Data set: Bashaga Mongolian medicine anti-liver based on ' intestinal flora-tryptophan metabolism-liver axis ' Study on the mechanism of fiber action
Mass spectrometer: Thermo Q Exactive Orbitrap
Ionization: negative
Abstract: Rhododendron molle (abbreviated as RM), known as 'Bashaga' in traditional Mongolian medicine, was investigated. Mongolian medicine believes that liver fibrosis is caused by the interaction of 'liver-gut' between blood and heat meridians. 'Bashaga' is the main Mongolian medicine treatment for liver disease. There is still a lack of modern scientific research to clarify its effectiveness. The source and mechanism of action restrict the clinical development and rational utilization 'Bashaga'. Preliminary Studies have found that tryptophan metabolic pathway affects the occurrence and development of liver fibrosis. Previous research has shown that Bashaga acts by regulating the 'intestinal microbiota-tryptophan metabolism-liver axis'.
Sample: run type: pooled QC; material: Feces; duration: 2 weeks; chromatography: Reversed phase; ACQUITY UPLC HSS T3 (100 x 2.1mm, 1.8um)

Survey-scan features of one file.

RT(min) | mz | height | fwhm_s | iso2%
10.46 | 137.023 | 1.4e5 | 51 | -
10.46 | 160.935 | 1.0e5 | 11 | -
10.46 | 354.301 | 6.9e4 | 15 | -
10.46 | 157.970 | 6.0e4 | 8 | -
10.46 | 302.957 | 4.9e4 | 15 | -
10.46 | 202.857 | 4.6e4 | 15 | -
10.46 | 157.930 | 4.3e4 | 9 | -
10.50 | 185.968 | 6.2e4 | 19 | -
10.53 | 517.262 | 4.4e5 | 9 | -
10.53 | 495.279 | 2.1e5 | 19 | -
10.53 | 507.315 | 1.3e5 | 26 | -
10.53 | 590.450 | 1.0e5 | 49 | -
10.53 | 116.893 | 8.2e4 | 17 | -
10.53 | 346.997 | 7.6e4 | 36 | -
10.53 | 116.960 | 4.4e4 | 19 | -
10.53 | 537.901 | 3.5e4 | 21 | -
10.53 | 549.415 | 2.9e4 | 26 | -
10.53 | 438.932 | 2.9e4 | 24 | -
10.57 | 447.146 | 5.1e5 | 6 | -
10.57 | 194.905 | 4.8e5 | 9 | -
10.57 | 160.024 | 4.8e5 | 9 | -
10.57 | 452.923 | 4.0e5 | 11 | -
10.57 | 384.936 | 3.9e5 | 9 | -
10.57 | 417.337 | 3.9e5 | 21 | -
10.57 | 453.216 | 3.8e5 | 6 | -
10.57 | 642.395 | 3.7e5 | 6 | -
10.57 | 181.071 | 3.5e5 | 19 | -
10.57 | 180.972 | 3.4e5 | 9 | -
10.57 | 279.233 | 3.2e5 | 6 | -
10.57 | 781.305 | 2.8e5 | 9 | 13
10.57 | 643.398 | 2.7e5 | 6 | -
10.57 | 382.161 | 2.6e5 | 6 | -
10.57 | 187.941 | 2.6e5 | 21 | -
10.57 | 121.028 | 2.5e5 | 11 | -
10.57 | 466.167 | 2.4e5 | 6 | -
10.57 | 396.891 | 2.3e5 | 9 | -
10.57 | 539.336 | 2.3e5 | 6 | -
10.57 | 115.924 | 2.2e5 | 34 | -
10.57 | 440.075 | 2.1e5 | 6 | -
10.57 | 192.928 | 2.1e5 | 11 | -
